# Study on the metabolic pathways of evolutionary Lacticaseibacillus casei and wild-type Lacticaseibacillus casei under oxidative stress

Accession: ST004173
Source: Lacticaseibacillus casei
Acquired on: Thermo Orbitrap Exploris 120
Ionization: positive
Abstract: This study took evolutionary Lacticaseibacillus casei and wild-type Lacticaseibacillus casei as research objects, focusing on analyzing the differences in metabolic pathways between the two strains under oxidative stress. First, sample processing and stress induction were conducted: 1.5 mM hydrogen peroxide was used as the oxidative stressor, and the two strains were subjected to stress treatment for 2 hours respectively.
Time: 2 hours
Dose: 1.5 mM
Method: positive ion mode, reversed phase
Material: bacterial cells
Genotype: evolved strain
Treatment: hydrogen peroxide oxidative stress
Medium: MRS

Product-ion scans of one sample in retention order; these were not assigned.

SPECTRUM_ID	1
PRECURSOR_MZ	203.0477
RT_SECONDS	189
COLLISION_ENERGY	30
pic 157.0422 / 999
pic 156.0388 / 180
pic 203.0476 / 72
$$$$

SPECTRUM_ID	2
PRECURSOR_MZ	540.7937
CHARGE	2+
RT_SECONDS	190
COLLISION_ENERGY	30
pic 725.3945 / 999
pic 129.1023 / 539
pic 157.0971 / 307
pic 726.3971 / 291
pic 442.2409 / 280
pic 853.4532 / 276
pic 924.4894 / 259
pic 363.2006 / 241
pic 425.2146 / 184
pic 328.1985 / 159
pic 171.0766 / 130
pic 257.1242 / 124
pic 183.1127 / 110
pic 285.1555 / 108
pic 925.4946 / 101
pic 155.0817 / 99
pic 854.4509 / 94
pic 129.0660 / 90
pic 612.3455 / 87
pic 796.4301 / 86
pic 254.1500 / 82
pic 155.1177 / 77
$$$$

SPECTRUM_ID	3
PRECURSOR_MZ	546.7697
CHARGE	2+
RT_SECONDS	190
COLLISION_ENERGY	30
pic 244.1293 / 999
pic 414.1982 / 857
pic 509.2356 / 493
pic 171.0765 / 360
pic 143.1179 / 333
pic 679.3046 / 267
pic 147.0766 / 183
pic 301.1509 / 182
pic 339.1662 / 182
pic 481.2386 / 179
pic 155.0818 / 138
pic 415.2020 / 130
pic 268.1293 / 126
pic 510.2384 / 109
pic 127.0865 / 109
pic 438.1937 / 104
pic 651.3259 / 102
pic 227.1024 / 100
pic 410.2436 / 97
pic 396.1881 / 95
pic 285.1557 / 90
pic 752.3578 / 87
$$$$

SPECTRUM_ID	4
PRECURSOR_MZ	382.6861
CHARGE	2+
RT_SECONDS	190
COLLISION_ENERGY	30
pic 244.1655 / 999
pic 167.0815 / 502
pic 245.1688 / 378
pic 195.0764 / 346
pic 196.0605 / 242
pic 217.1337 / 242
pic 84.0808 / 213
pic 129.1022 / 198
pic 147.1127 / 197
pic 226.1545 / 166
pic 489.2896 / 144
pic 259.0750 / 137
pic 102.0549 / 134
pic 178.0499 / 122
pic 168.0850 / 119
pic 218.1369 / 117
pic 84.0443 / 109
pic 185.0918 / 98
pic 213.0868 / 95
pic 196.0806 / 92
pic 488.2883 / 91
pic 197.0635 / 84
$$$$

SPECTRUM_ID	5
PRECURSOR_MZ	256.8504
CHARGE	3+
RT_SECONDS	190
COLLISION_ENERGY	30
pic 102.0913 / 999
pic 193.1384 / 658
pic 123.1168 / 606
pic 302.1962 / 525
pic 202.1073 / 285
pic 345.2382 / 232
pic 81.0699 / 171
pic 193.6401 / 134
pic 164.6094 / 106
pic 303.2000 / 86
pic 324.2171 / 84
pic 293.1908 / 55
pic 124.1201 / 53
pic 284.1863 / 50
pic 85.0647 / 47
pic 103.0949 / 46
pic 346.2404 / 36
pic 128.1073 / 35
pic 173.1226 / 35
pic 145.0494 / 32
pic 84.0808 / 30
pic 206.1463 / 29
$$$$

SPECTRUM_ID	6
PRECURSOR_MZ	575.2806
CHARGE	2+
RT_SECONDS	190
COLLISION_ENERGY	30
pic 471.2198 / 999
pic 509.2347 / 950
pic 301.1505 / 599
pic 171.0765 / 556
pic 679.3076 / 541
pic 396.1877 / 489
pic 285.1570 / 482
pic 284.1240 / 451
pic 143.1179 / 445
pic 226.1185 / 389
pic 481.2395 / 352
pic 472.2185 / 293
pic 339.1658 / 287
pic 510.2377 / 255
pic 680.3118 / 195
pic 651.3295 / 186
pic 410.2435 / 174
pic 268.1288 / 172
pic 454.1931 / 163
pic 438.1907 / 161
pic 368.1947 / 154
pic 187.0718 / 144
$$$$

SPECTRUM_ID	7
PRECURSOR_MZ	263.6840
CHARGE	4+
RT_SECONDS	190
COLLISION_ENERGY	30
pic 123.1169 / 999
pic 193.1385 / 932
pic 202.1074 / 854
pic 302.1964 / 597
pic 143.0942 / 589
pic 345.2382 / 232
pic 157.1337 / 210
pic 193.6395 / 191
pic 245.1491 / 178
pic 184.1332 / 175
pic 145.0492 / 150
pic 162.0761 / 139
pic 284.1848 / 126
pic 293.1907 / 126
pic 243.1465 / 125
pic 244.1659 / 116
pic 143.5957 / 111
pic 223.4876 / 109
pic 341.2175 / 105
pic 234.1781 / 103
pic 124.1199 / 90
pic 303.2006 / 89
$$$$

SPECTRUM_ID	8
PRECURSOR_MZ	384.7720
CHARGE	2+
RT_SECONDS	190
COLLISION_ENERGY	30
pic 102.0913 / 999
pic 585.3745 / 427
pic 384.7723 / 205
pic 123.1169 / 179
pic 586.3785 / 105
pic 202.1074 / 101
pic 284.1855 / 78
pic 314.6515 / 63
pic 234.1778 / 59
pic 128.1070 / 49
pic 84.0807 / 46
pic 215.1389 / 46
pic 81.0699 / 41
pic 110.0712 / 40
pic 86.0964 / 39
pic 103.0948 / 39
pic 302.1965 / 37
pic 244.1653 / 35
pic 187.1080 / 30
pic 402.2119 / 30
pic 184.1698 / 28
pic 101.0707 / 27
$$$$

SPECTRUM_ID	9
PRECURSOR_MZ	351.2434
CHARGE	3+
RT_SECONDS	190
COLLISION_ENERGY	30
pic 193.1384 / 999
pic 202.1073 / 457
pic 123.1168 / 445
pic 334.7277 / 315
pic 302.1963 / 287
pic 585.3741 / 268
pic 284.6834 / 207
pic 193.6402 / 201
pic 184.1694 / 184
pic 345.2387 / 148
pic 284.1857 / 145
pic 317.8801 / 145
pic 143.0939 / 137
pic 285.1848 / 137
pic 184.1339 / 123
pic 318.2150 / 120
pic 234.1775 / 119
pic 485.2849 / 115
pic 120.0808 / 111
pic 335.2296 / 87
pic 586.3769 / 87
pic 351.2439 / 87
$$$$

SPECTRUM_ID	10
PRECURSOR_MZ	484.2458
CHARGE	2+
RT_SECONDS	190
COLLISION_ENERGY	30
pic 187.1077 / 999
pic 357.1771 / 679
pic 242.1137 / 327
pic 171.0763 / 260
pic 370.1722 / 184
pic 244.1291 / 173
pic 327.2044 / 135
pic 188.1023 / 131
pic 455.2594 / 109
pic 299.1358 / 106
pic 155.0813 / 93
pic 101.0712 / 90
pic 358.1805 / 81
pic 355.1966 / 80
pic 653.3250 / 79
pic 342.1743 / 73
pic 259.1393 / 67
pic 129.1024 / 66
pic 143.0814 / 64
pic 127.0866 / 58
pic 268.1305 / 55
pic 384.2292 / 54
$$$$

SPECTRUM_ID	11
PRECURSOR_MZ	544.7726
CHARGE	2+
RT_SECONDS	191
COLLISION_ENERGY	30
pic 442.7272 / 999
pic 171.0765 / 934
pic 771.3995 / 925
pic 177.1023 / 869
pic 260.1242 / 713
pic 643.3416 / 664
pic 120.0808 / 589
pic 714.3790 / 540
pic 528.3151 / 483
pic 143.0816 / 471
pic 443.2279 / 349
pic 301.1873 / 347
pic 884.4456 / 345
pic 242.1136 / 314
pic 372.2260 / 294
pic 244.1656 / 271
pic 772.4023 / 263
pic 357.1398 / 205
pic 644.3441 / 172
pic 715.3804 / 149
pic 885.4468 / 134
pic 129.1023 / 127
$$$$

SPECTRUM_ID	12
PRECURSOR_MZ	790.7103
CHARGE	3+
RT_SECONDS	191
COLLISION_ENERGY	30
pic 244.1292 / 999
pic 301.1508 / 661
pic 226.1185 / 492
pic 171.0766 / 406
pic 1236.5638 / 397
pic 169.1336 / 377
pic 898.4043 / 334
pic 169.0971 / 333
pic 242.1133 / 327
pic 323.2090 / 273
pic 1208.5577 / 260
pic 651.3447 / 246
pic 667.3395 / 224
pic 351.2034 / 217
pic 268.1295 / 213
pic 339.2097 / 213
pic 1477.6740 / 210
pic 396.1841 / 208
pic 1478.6675 / 198
pic 1718.7684 / 198
pic 1719.7765 / 196
pic 1237.5581 / 193
$$$$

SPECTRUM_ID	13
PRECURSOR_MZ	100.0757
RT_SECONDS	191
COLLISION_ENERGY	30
pic 100.0757 / 999
pic 100.0398 / 8
$$$$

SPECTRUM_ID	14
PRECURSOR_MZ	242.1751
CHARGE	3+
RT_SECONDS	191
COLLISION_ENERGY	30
pic 123.1168 / 999
pic 102.0913 / 838
pic 171.1253 / 691
pic 258.1699 / 538
pic 202.1073 / 449
pic 302.1955 / 375
pic 193.1384 / 364
pic 81.0698 / 285
pic 140.1433 / 276
pic 129.1022 / 204
pic 345.2382 / 184
pic 225.1234 / 181
pic 197.1285 / 148
pic 164.6095 / 121
pic 171.6269 / 118
pic 86.0964 / 111
pic 301.2118 / 105
pic 193.6405 / 90
pic 324.2175 / 88
pic 142.5966 / 81
pic 124.1203 / 78
pic 85.0649 / 76
$$$$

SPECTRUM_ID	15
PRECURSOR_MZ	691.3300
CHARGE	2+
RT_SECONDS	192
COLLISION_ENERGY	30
pic 286.1400 / 999
pic 189.0869 / 749
pic 553.2624 / 657
pic 537.2327 / 530
pic 554.2646 / 454
pic 171.0763 / 416
pic 836.3965 / 328
pic 525.2498 / 319
pic 287.1432 / 312
pic 155.0815 / 276
pic 228.0985 / 251
pic 485.2762 / 250
pic 835.3955 / 246
pic 610.2826 / 234
pic 611.2867 / 233
pic 493.2448 / 232
pic 456.2110 / 232
pic 550.2593 / 211
pic 551.2644 / 190
pic 272.1248 / 185
pic 268.1298 / 183
pic 473.2353 / 183
$$$$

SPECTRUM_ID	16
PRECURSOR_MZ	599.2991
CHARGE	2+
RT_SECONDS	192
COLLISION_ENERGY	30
pic 972.4781 / 999
pic 655.3411 / 896
pic 414.2358 / 821
pic 535.2688 / 615
pic 973.4811 / 413
pic 171.0766 / 360
pic 127.0867 / 335
pic 535.7717 / 297
pic 486.7438 / 276
pic 155.0815 / 243
pic 656.3409 / 219
pic 859.4312 / 206
pic 129.1023 / 195
pic 244.1657 / 160
pic 802.4042 / 138
pic 318.1454 / 130
pic 487.2445 / 128
pic 187.1077 / 124
pic 226.1191 / 117
pic 244.1294 / 111
pic 415.2374 / 104
pic 242.1145 / 99
$$$$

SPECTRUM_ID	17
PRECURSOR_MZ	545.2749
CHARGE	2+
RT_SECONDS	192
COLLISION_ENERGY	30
pic 171.0764 / 999
pic 442.7276 / 990
pic 177.1022 / 971
pic 771.3996 / 953
pic 643.3416 / 672
pic 120.0808 / 671
pic 143.0816 / 555
pic 714.3792 / 546
pic 443.2286 / 476
pic 528.3154 / 476
pic 301.1872 / 434
pic 772.4036 / 398
pic 242.1133 / 370
pic 884.4458 / 367
pic 260.1239 / 354
pic 372.2263 / 352
pic 244.1650 / 275
pic 644.3449 / 257
pic 715.3813 / 219
pic 357.1401 / 210
pic 885.4526 / 156
pic 529.3168 / 135
$$$$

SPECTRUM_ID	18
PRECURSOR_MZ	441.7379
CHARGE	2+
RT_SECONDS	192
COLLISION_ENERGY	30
pic 187.1076 / 999
pic 155.0814 / 476
pic 242.1134 / 464
pic 244.1291 / 442
pic 101.0709 / 403
pic 127.0865 / 338
pic 313.1870 / 267
pic 341.1815 / 230
pic 171.0763 / 188
pic 370.2078 / 108
pic 398.2039 / 107
pic 171.1125 / 97
pic 299.1335 / 87
pic 188.1069 / 85
pic 143.1181 / 78
pic 540.2765 / 64
pic 353.1418 / 63
pic 299.1656 / 63
pic 173.0918 / 60
pic 584.3002 / 58
pic 245.1328 / 53
pic 325.1490 / 51
$$$$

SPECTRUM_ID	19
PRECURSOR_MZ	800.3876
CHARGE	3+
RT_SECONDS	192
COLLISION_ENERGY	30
pic 217.1184 / 999
pic 256.1294 / 458
pic 274.1398 / 268
pic 183.1492 / 251
pic 564.2783 / 154
pic 442.2305 / 146
pic 989.5043 / 139
pic 1194.5356 / 138
pic 341.2196 / 137
pic 800.3824 / 135
pic 621.2986 / 125
pic 513.2681 / 110
pic 493.2416 / 109
pic 226.1189 / 102
pic 969.4268 / 102
pic 199.1075 / 101
pic 467.2246 / 98
pic 541.2622 / 90
pic 218.1222 / 89
pic 268.1296 / 89
pic 1137.5197 / 83
pic 408.2261 / 82
$$$$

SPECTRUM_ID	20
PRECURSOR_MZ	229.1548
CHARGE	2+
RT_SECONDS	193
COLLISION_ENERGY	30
pic 116.0706 / 999
pic 86.0964 / 699
pic 70.0652 / 560
pic 229.1548 / 292
pic 120.0808 / 158
pic 84.0808 / 102
pic 129.1024 / 97
pic 72.0809 / 80
pic 183.1126 / 57
pic 118.0862 / 35
pic 183.1480 / 20
$$$$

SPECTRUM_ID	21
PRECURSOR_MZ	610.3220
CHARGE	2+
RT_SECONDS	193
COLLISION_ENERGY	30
pic 127.0866 / 999
pic 669.3320 / 950
pic 155.0815 / 947
pic 610.3208 / 911
pic 456.2459 / 633
pic 286.1758 / 540
pic 612.3104 / 492
pic 183.1492 / 451
pic 353.2184 / 446
pic 171.0764 / 414
pic 535.2877 / 411
pic 268.1299 / 409
pic 553.2981 / 350
pic 325.1500 / 235
pic 1049.5367 / 230
pic 525.2723 / 222
pic 670.3340 / 219
pic 381.2133 / 215
pic 143.1179 / 214
pic 211.1443 / 210
pic 440.2405 / 209
pic 936.4868 / 180
$$$$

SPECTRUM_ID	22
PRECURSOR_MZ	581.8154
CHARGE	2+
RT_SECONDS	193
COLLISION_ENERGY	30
pic 612.3100 / 999
pic 555.2886 / 393
pic 183.1492 / 352
pic 411.7271 / 339
pic 171.0764 / 302
pic 496.7618 / 265
pic 143.1179 / 259
pic 992.5167 / 257
pic 353.2183 / 245
pic 879.4684 / 240
pic 822.4472 / 215
pic 613.3129 / 208
pic 725.3943 / 200
pic 143.0815 / 112
pic 993.5176 / 104
pic 412.2289 / 103
pic 497.2629 / 101
pic 211.1441 / 93
pic 268.1288 / 91
pic 155.0816 / 85
pic 556.2908 / 81
pic 880.4706 / 79
$$$$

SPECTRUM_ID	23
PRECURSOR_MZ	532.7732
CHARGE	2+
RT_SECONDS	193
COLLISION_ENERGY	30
pic 665.3260 / 999
pic 244.1293 / 875
pic 129.1023 / 758
pic 155.0815 / 722
pic 509.2349 / 648
pic 301.1510 / 546
pic 226.1188 / 417
pic 171.0764 / 416
pic 127.0866 / 411
pic 647.3175 / 306
pic 608.3016 / 290
pic 666.3298 / 267
pic 187.1078 / 252
pic 952.4843 / 252
pic 169.0970 / 251
pic 580.3095 / 218
pic 333.1659 / 199
pic 481.2413 / 188
pic 339.1640 / 185
pic 157.0969 / 175
pic 141.1022 / 168
pic 738.3768 / 167
$$$$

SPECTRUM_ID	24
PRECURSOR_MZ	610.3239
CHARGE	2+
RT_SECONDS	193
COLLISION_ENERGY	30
pic 669.3320 / 999
pic 127.0867 / 497
pic 612.3109 / 475
pic 610.3214 / 475
pic 155.0815 / 431
pic 183.1494 / 381
pic 171.0765 / 357
pic 353.2184 / 330
pic 525.2726 / 275
pic 456.2455 / 274
pic 670.3339 / 244
pic 440.2386 / 241
pic 268.1293 / 230
pic 286.1756 / 224
pic 936.4933 / 197
pic 1049.5393 / 194
pic 143.1179 / 187
pic 211.1442 / 181
pic 553.2980 / 177
pic 879.4697 / 166
pic 535.2869 / 163
pic 782.4166 / 144
$$$$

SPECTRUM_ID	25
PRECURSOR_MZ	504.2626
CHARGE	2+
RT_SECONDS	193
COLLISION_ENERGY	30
pic 187.1077 / 999
pic 244.1291 / 485
pic 155.0816 / 427
pic 129.1023 / 408
pic 509.2355 / 358
pic 127.0867 / 297
pic 665.3251 / 214
pic 171.0764 / 180
pic 608.3046 / 157
pic 580.3101 / 139
pic 339.1658 / 122
pic 647.3134 / 111
pic 481.2403 / 104
pic 438.2332 / 104
pic 268.1288 / 90
pic 681.3566 / 81
pic 157.0975 / 74
pic 510.2379 / 68
pic 495.2602 / 64
pic 410.2465 / 62
pic 637.3315 / 61
pic 242.1139 / 59
$$$$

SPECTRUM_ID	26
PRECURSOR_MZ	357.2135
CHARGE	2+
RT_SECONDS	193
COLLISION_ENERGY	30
pic 229.1546 / 999
pic 187.1077 / 287
pic 86.0964 / 191
pic 226.1187 / 147
pic 129.1023 / 143
pic 286.1762 / 130
pic 155.0814 / 119
pic 183.1491 / 100
pic 84.0443 / 59
pic 148.0604 / 56
pic 118.0863 / 51
pic 84.0807 / 49
pic 244.1297 / 49
pic 127.0864 / 42
pic 129.0659 / 39
pic 133.0608 / 39
pic 143.1179 / 39
pic 102.0550 / 34
pic 116.0705 / 32
pic 130.0500 / 32
pic 101.0708 / 29
pic 311.2084 / 27
$$$$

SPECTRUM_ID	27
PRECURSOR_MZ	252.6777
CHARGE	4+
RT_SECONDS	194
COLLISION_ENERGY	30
pic 123.1169 / 999
pic 171.1254 / 692
pic 193.1385 / 599
pic 202.1075 / 567
pic 258.1699 / 349
pic 302.1953 / 229
pic 140.1435 / 188
pic 143.0942 / 175
pic 345.2387 / 142
pic 193.6405 / 136
pic 171.6274 / 127
pic 145.0493 / 122
pic 301.2127 / 107
pic 142.5965 / 102
pic 166.0861 / 101
pic 120.0808 / 93
pic 324.2182 / 89
pic 124.1207 / 88
pic 284.1863 / 87
pic 164.6097 / 85
pic 208.8120 / 76
pic 162.0768 / 74
$$$$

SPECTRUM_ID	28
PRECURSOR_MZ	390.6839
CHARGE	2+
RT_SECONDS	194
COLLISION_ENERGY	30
pic 244.1655 / 999
pic 167.0815 / 610
pic 185.0921 / 287
pic 217.1336 / 283
pic 247.0747 / 214
pic 129.1023 / 194
pic 147.1128 / 193
pic 275.0694 / 183
pic 226.1550 / 169
pic 488.2870 / 144
pic 84.0808 / 144
pic 355.1858 / 137
pic 307.1656 / 134
pic 102.0550 / 129
pic 136.0427 / 125
pic 244.6470 / 118
pic 84.0444 / 117
pic 86.0965 / 109
pic 245.1256 / 85
pic 265.0850 / 82
pic 245.1732 / 69
pic 120.0807 / 66
$$$$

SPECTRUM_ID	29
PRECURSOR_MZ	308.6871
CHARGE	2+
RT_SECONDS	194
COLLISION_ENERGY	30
pic 143.1178 / 999
pic 86.0964 / 824
pic 171.0764 / 547
pic 128.0705 / 283
pic 145.0971 / 207
pic 284.1605 / 197
pic 446.2610 / 160
pic 163.1077 / 140
pic 86.0601 / 101
pic 171.1127 / 99
pic 70.0651 / 87
pic 120.0807 / 71
pic 144.1212 / 57
pic 256.1659 / 57
pic 129.1021 / 55
pic 214.6295 / 52
pic 223.6341 / 50
pic 143.0816 / 48
pic 258.1819 / 43
pic 333.2128 / 40
pic 428.2503 / 40
pic 84.0807 / 36
$$$$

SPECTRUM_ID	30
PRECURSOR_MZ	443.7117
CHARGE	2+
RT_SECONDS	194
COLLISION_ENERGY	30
pic 324.1555 / 999
pic 171.0764 / 851
pic 120.0656 / 712
pic 227.1026 / 594
pic 102.0550 / 495
pic 217.0815 / 477
pic 126.0550 / 456
pic 199.0715 / 416
pic 189.0870 / 338
pic 216.0979 / 336
pic 437.2410 / 327
pic 244.1296 / 286
pic 326.6682 / 266
pic 195.1129 / 248
pic 409.2491 / 237
pic 340.1891 / 225
pic 296.1247 / 224
pic 327.1625 / 223
pic 455.2130 / 191
pic 551.2821 / 189
pic 296.1575 / 179
pic 229.1559 / 167
$$$$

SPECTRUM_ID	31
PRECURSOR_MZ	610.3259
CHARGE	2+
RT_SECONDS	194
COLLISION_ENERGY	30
pic 669.3312 / 999
pic 235.0745 / 790
pic 612.3099 / 592
pic 183.1491 / 398
pic 171.0765 / 366
pic 353.2187 / 348
pic 127.0866 / 310
pic 440.2380 / 291
pic 525.2720 / 285
pic 155.0814 / 251
pic 670.3335 / 248
pic 610.3253 / 248
pic 207.0801 / 240
pic 132.1018 / 222
pic 1049.5376 / 217
pic 879.4702 / 198
pic 143.1180 / 197
pic 782.4184 / 165
pic 268.1290 / 157
pic 936.4868 / 151
pic 613.3152 / 140
pic 408.1065 / 127
$$$$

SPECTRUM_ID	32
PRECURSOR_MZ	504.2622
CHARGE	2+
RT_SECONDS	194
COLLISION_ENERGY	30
pic 187.1076 / 999
pic 244.1290 / 410
pic 129.1022 / 386
pic 155.0815 / 386
pic 127.0866 / 283
pic 188.1112 / 233
pic 509.2356 / 230
pic 510.2369 / 204
pic 171.0766 / 196
pic 666.3287 / 156
pic 245.1324 / 141
pic 609.3058 / 114
pic 581.3099 / 107
pic 339.1657 / 105
pic 156.0854 / 87
pic 665.3251 / 84
pic 648.3177 / 82
pic 580.3099 / 81
pic 481.2446 / 75
pic 438.2326 / 74
pic 682.3626 / 71
pic 482.2451 / 70
$$$$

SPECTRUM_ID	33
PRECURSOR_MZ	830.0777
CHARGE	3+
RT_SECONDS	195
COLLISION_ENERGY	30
pic 992.5165 / 999
pic 993.5189 / 505
pic 1162.6215 / 498
pic 612.3104 / 464
pic 496.7620 / 306
pic 1163.6237 / 290
pic 1167.5752 / 254
pic 1277.6492 / 239
pic 1167.0731 / 217
pic 555.2887 / 207
pic 299.1714 / 199
pic 497.2632 / 175
pic 1447.7539 / 174
pic 1562.7855 / 172
pic 879.4689 / 168
pic 1278.6536 / 160
pic 822.4477 / 154
pic 171.0766 / 153
pic 1168.0698 / 142
pic 411.7267 / 134
pic 994.5190 / 131
pic 613.3133 / 130
$$$$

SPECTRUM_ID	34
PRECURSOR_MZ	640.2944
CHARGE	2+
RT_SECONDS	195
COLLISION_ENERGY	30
pic 415.1823 / 999
pic 585.2515 / 652
pic 171.0765 / 535
pic 318.1296 / 501
pic 481.2766 / 282
pic 509.2728 / 229
pic 268.1293 / 172
pic 396.1850 / 171
pic 339.1648 / 168
pic 679.3409 / 167
pic 416.1848 / 159
pic 695.3335 / 121
pic 472.2036 / 115
pic 586.2515 / 115
pic 155.0815 / 101
pic 226.1190 / 88
pic 143.0817 / 83
pic 311.1713 / 81
pic 159.0765 / 81
pic 187.0722 / 74
pic 438.1945 / 63
pic 229.1547 / 62
$$$$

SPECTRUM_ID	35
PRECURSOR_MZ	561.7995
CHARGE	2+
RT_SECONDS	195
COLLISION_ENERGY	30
pic 217.1182 / 999
pic 218.1214 / 561
pic 231.0975 / 384
pic 143.1179 / 294
pic 232.1008 / 218
pic 952.4864 / 203
pic 187.1076 / 176
pic 851.4752 / 99
pic 155.0814 / 97
pic 244.1288 / 93
pic 203.1027 / 87
pic 953.4885 / 75
pic 127.0866 / 72
pic 219.1234 / 64
pic 936.4886 / 63
pic 879.4661 / 50
pic 331.2059 / 43
pic 837.4595 / 40
pic 852.4763 / 38
pic 199.1083 / 36
pic 171.1125 / 36
pic 204.1059 / 34
$$$$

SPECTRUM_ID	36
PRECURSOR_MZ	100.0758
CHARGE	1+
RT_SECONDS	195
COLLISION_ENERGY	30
pic 100.0757 / 999
pic 100.0397 / 9
$$$$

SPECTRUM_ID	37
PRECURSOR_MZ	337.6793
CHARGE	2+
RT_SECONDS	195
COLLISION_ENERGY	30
pic 244.1292 / 999
pic 143.1179 / 911
pic 72.0808 / 565
pic 147.0765 / 263
pic 233.1285 / 205
pic 171.1127 / 151
pic 261.1234 / 132
pic 227.1025 / 129
pic 130.0500 / 112
pic 120.0808 / 90
pic 245.1322 / 86
pic 165.5943 / 81
pic 166.0857 / 80
pic 84.0444 / 75
pic 86.0965 / 67
pic 144.1217 / 47
pic 136.0757 / 43
pic 407.1923 / 37
pic 115.0866 / 33
pic 173.0555 / 25
pic 234.1314 / 24
pic 268.1659 / 24
$$$$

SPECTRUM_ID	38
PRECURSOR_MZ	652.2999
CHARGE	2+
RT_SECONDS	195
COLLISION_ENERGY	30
pic 242.1136 / 999
pic 388.1828 / 802
pic 171.0764 / 754
pic 147.0765 / 625
pic 313.1504 / 432
pic 916.4147 / 317
pic 143.0816 / 311
pic 285.1559 / 293
pic 898.4086 / 239
pic 339.1661 / 205
pic 769.3477 / 168
pic 214.1188 / 164
pic 1086.4886 / 158
pic 198.0875 / 148
pic 644.3048 / 144
pic 616.3090 / 139
pic 917.4180 / 128
pic 440.2129 / 120
pic 188.1033 / 120
pic 155.0813 / 117
pic 273.1203 / 114
pic 389.1843 / 111
$$$$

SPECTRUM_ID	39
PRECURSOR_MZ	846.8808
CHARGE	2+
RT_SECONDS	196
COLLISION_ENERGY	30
pic 559.2358 / 999
pic 1134.5250 / 509
pic 462.1833 / 365
pic 397.1720 / 303
pic 1077.5061 / 284
pic 155.0816 / 280
pic 616.2573 / 267
pic 1070.5287 / 236
pic 300.1193 / 222
pic 268.1291 / 221
pic 569.2390 / 207
pic 454.1940 / 202
pic 1135.5330 / 192
pic 560.2393 / 190
pic 1006.4646 / 182
pic 1013.5045 / 181
pic 171.0764 / 143
pic 541.2262 / 141
pic 505.2414 / 139
pic 626.2586 / 139
pic 893.3867 / 136
pic 325.1500 / 129
$$$$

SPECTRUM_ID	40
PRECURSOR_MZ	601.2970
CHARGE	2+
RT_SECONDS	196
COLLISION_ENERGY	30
pic 414.2346 / 999
pic 618.3243 / 682
pic 285.1196 / 567
pic 171.0764 / 393
pic 159.0765 / 335
pic 902.4728 / 310
pic 508.2643 / 272
pic 1015.5222 / 222
pic 141.0660 / 222
pic 731.4090 / 220
pic 143.0815 / 212
pic 244.1652 / 196
pic 845.4476 / 174
pic 370.2080 / 162
pic 187.0714 / 155
pic 619.3272 / 151
pic 499.7505 / 133
pic 415.2390 / 127
pic 508.7639 / 119
pic 903.4747 / 118
pic 1016.5210 / 100
pic 561.3047 / 98
$$$$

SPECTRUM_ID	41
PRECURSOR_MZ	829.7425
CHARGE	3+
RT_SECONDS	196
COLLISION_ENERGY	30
pic 992.5157 / 999
pic 993.5188 / 510
pic 612.3096 / 386
pic 1162.6222 / 373
pic 1163.6193 / 267
pic 1167.5725 / 261
pic 496.7611 / 239
pic 1168.0707 / 200
pic 994.5221 / 185
pic 555.2883 / 184
pic 299.1714 / 179
pic 1277.6492 / 177
pic 879.4678 / 170
pic 1562.7826 / 157
pic 822.4485 / 144
pic 1167.0797 / 138
pic 613.3127 / 134
pic 1447.7599 / 131
pic 497.2623 / 128
pic 1278.6415 / 127
pic 171.0764 / 126
pic 411.7268 / 114
$$$$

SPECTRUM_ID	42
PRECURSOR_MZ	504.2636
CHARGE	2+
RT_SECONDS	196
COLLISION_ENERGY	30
pic 244.1290 / 999
pic 147.0764 / 140
pic 233.1284 / 112
pic 187.1077 / 60
pic 261.1232 / 56
pic 227.1026 / 46
pic 407.1926 / 44
pic 155.0813 / 28
pic 129.1022 / 28
pic 127.0866 / 23
$$$$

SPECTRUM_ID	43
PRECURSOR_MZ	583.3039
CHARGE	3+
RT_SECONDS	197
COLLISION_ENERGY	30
pic 612.3102 / 999
pic 555.2878 / 467
pic 183.1492 / 348
pic 613.3130 / 286
pic 171.0763 / 262
pic 725.3942 / 233
pic 992.5142 / 188
pic 879.4721 / 185
pic 822.4450 / 174
pic 442.2410 / 165
pic 155.0817 / 159
pic 353.2188 / 157
pic 411.7269 / 148
pic 926.4570 / 147
pic 556.2906 / 140
pic 278.1478 / 130
pic 496.7618 / 120
pic 756.3872 / 114
pic 330.1861 / 102
pic 273.1640 / 101
pic 880.4703 / 101
pic 272.1600 / 97
$$$$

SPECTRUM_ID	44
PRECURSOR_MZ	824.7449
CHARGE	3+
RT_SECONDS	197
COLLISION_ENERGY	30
pic 992.5158 / 999
pic 993.5184 / 506
pic 612.3102 / 433
pic 1162.6215 / 427
pic 1163.6226 / 273
pic 1159.5740 / 257
pic 496.7617 / 250
pic 555.2896 / 222
pic 1277.6486 / 199
pic 283.1765 / 199
pic 1159.0796 / 193
pic 1160.0706 / 164
pic 1447.7572 / 163
pic 879.4702 / 157
pic 411.7271 / 156
pic 994.5182 / 156
pic 613.3113 / 140
pic 822.4485 / 138
pic 171.0765 / 135
pic 1278.6549 / 134
pic 497.2641 / 133
pic 1448.7539 / 126
$$$$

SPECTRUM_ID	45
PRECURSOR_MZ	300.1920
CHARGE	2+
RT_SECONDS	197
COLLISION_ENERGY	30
pic 116.0706 / 999
pic 157.1335 / 528
pic 70.0652 / 411
pic 86.0964 / 324
pic 89.0597 / 234
pic 133.0860 / 165
pic 185.1284 / 126
pic 141.1021 / 121
pic 169.0969 / 111
pic 283.1747 / 98
pic 177.1123 / 51
pic 300.1938 / 50
pic 203.1382 / 44
pic 183.1482 / 38
pic 129.1021 / 37
pic 229.1535 / 37
pic 143.1180 / 36
pic 72.0808 / 32
pic 123.1168 / 32
pic 143.0945 / 27
pic 202.1073 / 26
pic 84.0807 / 23
$$$$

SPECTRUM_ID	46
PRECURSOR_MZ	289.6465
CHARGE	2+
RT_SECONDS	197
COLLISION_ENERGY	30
pic 70.0651 / 999
pic 86.0964 / 904
pic 129.5760 / 312
pic 74.0600 / 220
pic 202.1069 / 173
pic 120.0808 / 168
pic 120.0480 / 137
pic 123.1169 / 126
pic 229.1549 / 125
pic 332.1273 / 91
pic 84.0444 / 81
pic 175.5727 / 81
pic 129.1021 / 77
pic 132.1021 / 74
pic 84.0808 / 72
pic 72.0809 / 71
pic 143.0940 / 70
pic 193.1380 / 61
pic 116.0705 / 60
pic 102.0911 / 59
pic 350.1374 / 56
pic 81.0698 / 54
$$$$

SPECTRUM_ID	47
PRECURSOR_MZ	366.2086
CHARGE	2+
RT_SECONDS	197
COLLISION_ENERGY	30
pic 86.0964 / 999
pic 414.2348 / 485
pic 618.3246 / 247
pic 120.0808 / 192
pic 244.1655 / 168
pic 415.2385 / 80
pic 619.3273 / 74
pic 301.1873 / 68
pic 226.1548 / 50
pic 86.0601 / 48
pic 171.0765 / 44
pic 143.1177 / 39
pic 561.3010 / 38
pic 87.0997 / 37
pic 129.1023 / 34
pic 171.1126 / 30
pic 233.1638 / 28
pic 396.2252 / 22
$$$$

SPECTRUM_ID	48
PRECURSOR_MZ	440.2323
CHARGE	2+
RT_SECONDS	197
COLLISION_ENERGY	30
pic 155.0814 / 999
pic 187.1077 / 801
pic 127.0865 / 631
pic 183.1490 / 566
pic 256.1290 / 255
pic 173.0918 / 248
pic 357.1761 / 235
pic 268.1660 / 211
pic 454.2305 / 207
pic 240.1700 / 200
pic 268.1296 / 174
pic 341.2188 / 150
pic 244.1297 / 139
pic 325.1927 / 137
pic 325.1442 / 113
pic 535.2875 / 109
pic 511.2488 / 105
pic 297.1932 / 86
pic 171.0762 / 85
pic 116.0708 / 83
pic 693.3546 / 68
pic 212.1033 / 67
$$$$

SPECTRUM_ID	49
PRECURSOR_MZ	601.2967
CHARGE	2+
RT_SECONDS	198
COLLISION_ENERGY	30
pic 414.2348 / 999
pic 618.3250 / 642
pic 171.0764 / 454
pic 508.7588 / 338
pic 159.0764 / 326
pic 285.1193 / 291
pic 903.4604 / 290
pic 143.0815 / 269
pic 731.4087 / 269
pic 141.0657 / 233
pic 286.1014 / 229
pic 619.3268 / 223
pic 244.1650 / 195
pic 1016.5110 / 167
pic 846.4416 / 158
pic 415.2389 / 157
pic 902.4745 / 149
pic 508.2639 / 135
pic 509.2603 / 132
pic 187.0713 / 129
pic 669.3308 / 109
pic 229.1543 / 108
$$$$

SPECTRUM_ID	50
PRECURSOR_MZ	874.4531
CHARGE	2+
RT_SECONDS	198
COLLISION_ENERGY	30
pic 992.5158 / 999
pic 993.5184 / 487
pic 1162.6219 / 359
pic 1277.6488 / 297
pic 1163.6238 / 224
pic 1278.6506 / 202
pic 186.1238 / 184
pic 612.3101 / 165
pic 874.4520 / 140
pic 994.5226 / 110
pic 1562.7826 / 104
pic 301.1507 / 99
pic 1447.7566 / 91
pic 1563.7832 / 88
pic 756.3893 / 87
pic 555.2879 / 87
pic 1105.6010 / 86
pic 586.2845 / 83
pic 1448.7532 / 76
pic 471.2577 / 72
pic 879.4687 / 70
pic 822.4479 / 68
$$$$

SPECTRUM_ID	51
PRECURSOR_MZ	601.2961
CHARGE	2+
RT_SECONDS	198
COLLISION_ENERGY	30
pic 414.2348 / 999
pic 618.3246 / 622
pic 508.7570 / 435
pic 171.0765 / 421
pic 903.4601 / 353
pic 159.0764 / 340
pic 143.0815 / 306
pic 286.1026 / 276
pic 731.4092 / 274
pic 141.0657 / 223
pic 285.1200 / 222
pic 846.4372 / 211
pic 244.1656 / 201
pic 509.2572 / 184
pic 187.0713 / 171
pic 619.3283 / 162
pic 1016.5067 / 146
pic 415.2380 / 145
pic 904.4622 / 131
pic 371.1920 / 113
pic 229.1546 / 112
pic 508.2641 / 108
$$$$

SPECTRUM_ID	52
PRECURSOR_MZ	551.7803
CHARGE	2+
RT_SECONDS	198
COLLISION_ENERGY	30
pic 449.7348 / 999
pic 177.1022 / 757
pic 785.4147 / 721
pic 171.0765 / 639
pic 120.0808 / 600
pic 657.3558 / 459
pic 728.3943 / 408
pic 542.3310 / 376
pic 143.0813 / 334
pic 898.4627 / 308
pic 450.2350 / 294
pic 301.1873 / 281
pic 372.2240 / 270
pic 244.1656 / 239
pic 242.1133 / 233
pic 786.4189 / 229
pic 357.1379 / 159
pic 129.1018 / 128
pic 899.4670 / 122
pic 658.3630 / 107
pic 205.0972 / 91
pic 729.3965 / 77
$$$$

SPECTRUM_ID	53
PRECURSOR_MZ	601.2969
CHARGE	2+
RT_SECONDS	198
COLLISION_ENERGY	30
pic 414.2346 / 999
pic 618.3242 / 685
pic 508.7565 / 461
pic 903.4588 / 415
pic 171.0764 / 415
pic 286.1028 / 355
pic 159.0764 / 317
pic 731.4082 / 314
pic 143.0815 / 298
pic 846.4360 / 289
pic 141.0658 / 222
pic 509.2572 / 202
pic 244.1652 / 202
pic 619.3268 / 191
pic 187.0714 / 168
pic 415.2372 / 164
pic 371.1919 / 162
pic 1016.5071 / 158
pic 285.1195 / 150
pic 904.4617 / 147
pic 847.4366 / 115
pic 229.1545 / 99
$$$$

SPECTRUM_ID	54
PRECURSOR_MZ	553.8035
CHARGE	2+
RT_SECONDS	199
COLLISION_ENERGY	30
pic 143.1179 / 999
pic 155.0816 / 965
pic 187.1077 / 776
pic 936.4886 / 714
pic 127.0866 / 656
pic 244.1293 / 528
pic 835.4771 / 473
pic 169.1337 / 363
pic 920.4961 / 237
pic 272.1612 / 224
pic 863.4687 / 210
pic 396.1880 / 204
pic 706.3524 / 202
pic 937.4958 / 191
pic 834.4094 / 190
pic 254.1499 / 174
pic 821.4561 / 174
pic 171.0764 / 169
pic 226.1184 / 166
pic 836.4754 / 139
pic 285.1563 / 138
pic 226.1545 / 138
$$$$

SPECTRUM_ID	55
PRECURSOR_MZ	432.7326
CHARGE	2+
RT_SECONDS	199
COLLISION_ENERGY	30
pic 593.3044 / 999
pic 155.0815 / 590
pic 576.2781 / 508
pic 169.1337 / 427
pic 127.0866 / 390
pic 101.0711 / 295
pic 594.3063 / 263
pic 226.1200 / 228
pic 254.1504 / 206
pic 340.1586 / 187
pic 226.1535 / 167
pic 575.2917 / 158
pic 272.1599 / 142
pic 283.1396 / 139
pic 479.2211 / 138
pic 548.2848 / 136
pic 577.2745 / 132
pic 565.3096 / 124
pic 329.1823 / 122
pic 197.1290 / 121
pic 519.2533 / 114
pic 394.2080 / 103
$$$$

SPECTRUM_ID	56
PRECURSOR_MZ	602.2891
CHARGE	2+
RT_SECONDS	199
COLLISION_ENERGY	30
pic 414.2346 / 999
pic 618.3248 / 597
pic 903.4568 / 489
pic 508.7563 / 447
pic 171.0765 / 415
pic 286.1031 / 385
pic 143.0815 / 339
pic 159.0762 / 293
pic 731.4072 / 287
pic 846.4348 / 275
pic 509.2568 / 272
pic 141.0658 / 241
pic 619.3283 / 238
pic 371.1917 / 235
pic 904.4597 / 215
pic 415.2381 / 215
pic 244.1651 / 206
pic 1016.5040 / 173
pic 847.4407 / 167
pic 187.0714 / 150
pic 732.4100 / 117
pic 201.1235 / 112
$$$$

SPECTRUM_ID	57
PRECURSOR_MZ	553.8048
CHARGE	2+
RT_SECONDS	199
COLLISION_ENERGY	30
pic 155.0814 / 999
pic 143.1178 / 964
pic 127.0867 / 674
pic 936.4903 / 659
pic 187.1074 / 658
pic 244.1293 / 548
pic 835.4808 / 416
pic 169.1335 / 357
pic 706.3510 / 303
pic 254.1493 / 263
pic 937.4971 / 256
pic 396.1851 / 250
pic 272.1605 / 227
pic 920.4950 / 200
pic 226.1534 / 190
pic 329.1867 / 180
pic 197.1280 / 179
pic 226.1196 / 166
pic 834.4136 / 165
pic 707.3461 / 161
pic 129.1022 / 160
pic 863.4712 / 150
$$$$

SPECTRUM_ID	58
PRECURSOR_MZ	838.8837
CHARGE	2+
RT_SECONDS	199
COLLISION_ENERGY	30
pic 559.2358 / 999
pic 1118.5316 / 469
pic 155.0814 / 354
pic 462.1814 / 340
pic 397.1719 / 287
pic 616.2561 / 230
pic 1061.5101 / 227
pic 1054.5281 / 220
pic 569.2391 / 202
pic 1119.5309 / 192
pic 454.1923 / 185
pic 300.1182 / 185
pic 990.4683 / 182
pic 171.0763 / 174
pic 997.5182 / 174
pic 505.2436 / 174
pic 268.1283 / 169
pic 541.2263 / 165
pic 543.2414 / 148
pic 560.2365 / 137
pic 325.1513 / 137
pic 585.3069 / 124
$$$$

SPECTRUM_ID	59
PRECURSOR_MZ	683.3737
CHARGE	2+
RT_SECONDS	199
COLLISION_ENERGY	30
pic 513.2668 / 999
pic 367.1974 / 309
pic 339.2027 / 271
pic 343.1976 / 251
pic 424.2188 / 125
pic 171.0764 / 121
pic 197.1285 / 96
pic 169.1336 / 88
pic 497.2720 / 56
pic 400.2196 / 53
pic 514.2701 / 52
pic 268.1295 / 52
pic 254.1497 / 46
pic 396.2240 / 39
pic 925.4950 / 38
pic 440.2503 / 36
pic 244.1294 / 34
pic 854.4551 / 32
pic 495.2556 / 31
pic 725.3954 / 30
pic 442.2325 / 30
pic 726.3986 / 28
$$$$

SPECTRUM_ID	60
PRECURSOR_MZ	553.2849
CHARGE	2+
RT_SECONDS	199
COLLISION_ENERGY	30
pic 155.0815 / 999
pic 143.1180 / 721
pic 127.0866 / 606
pic 706.3527 / 551
pic 936.4880 / 538
pic 169.1337 / 520
pic 244.1289 / 514
pic 187.1075 / 452
pic 272.1608 / 406
pic 396.1883 / 389
pic 834.4128 / 370
pic 835.4762 / 353
pic 171.0762 / 311
pic 197.1285 / 302
pic 254.1492 / 298
pic 329.1847 / 280
pic 226.1182 / 238
pic 226.1546 / 235
pic 453.2081 / 211
pic 707.3498 / 202
pic 649.3335 / 200
pic 920.5040 / 195
$$$$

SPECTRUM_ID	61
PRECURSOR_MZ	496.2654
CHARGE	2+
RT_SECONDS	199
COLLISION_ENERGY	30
pic 187.1076 / 999
pic 155.0814 / 493
pic 244.1292 / 440
pic 129.1023 / 428
pic 493.2393 / 347
pic 127.0865 / 301
pic 171.0763 / 203
pic 255.1447 / 172
pic 649.3302 / 155
pic 612.3117 / 145
pic 592.3087 / 143
pic 631.3219 / 103
pic 564.3145 / 98
pic 465.2464 / 90
pic 323.1718 / 83
pic 157.0969 / 80
pic 268.1305 / 75
pic 120.0811 / 72
pic 183.1496 / 72
pic 188.1110 / 68
pic 555.2936 / 64
pic 479.2600 / 58
$$$$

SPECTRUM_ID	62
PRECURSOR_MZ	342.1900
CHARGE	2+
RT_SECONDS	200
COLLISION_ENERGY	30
pic 143.1178 / 999
pic 86.0964 / 447
pic 90.0549 / 391
pic 147.0763 / 377
pic 169.1335 / 361
pic 339.2025 / 333
pic 171.0763 / 277
pic 197.1282 / 140
pic 268.1299 / 126
pic 367.1980 / 126
pic 75.0553 / 113
pic 72.0809 / 103
pic 171.1129 / 93
pic 86.0600 / 86
pic 155.0812 / 80
pic 424.2176 / 79
pic 254.1499 / 73
pic 396.2228 / 67
pic 226.1549 / 63
pic 340.2055 / 63
pic 144.1212 / 63
pic 170.1053 / 59
$$$$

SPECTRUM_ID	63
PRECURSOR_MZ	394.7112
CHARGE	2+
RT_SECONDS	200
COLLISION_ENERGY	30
pic 86.0964 / 999
pic 132.1019 / 514
pic 528.2780 / 437
pic 102.0550 / 426
pic 629.3250 / 335
pic 500.2817 / 253
pic 84.0444 / 245
pic 399.2348 / 229
pic 243.1340 / 187
pic 657.3204 / 185
pic 110.0713 / 182
pic 371.2400 / 145
pic 120.0807 / 144
pic 233.1647 / 139
pic 286.1510 / 130
pic 197.1281 / 128
pic 279.1450 / 106
pic 529.2776 / 105
pic 630.3298 / 102
pic 244.1293 / 87
pic 130.0496 / 72
pic 658.3231 / 65
$$$$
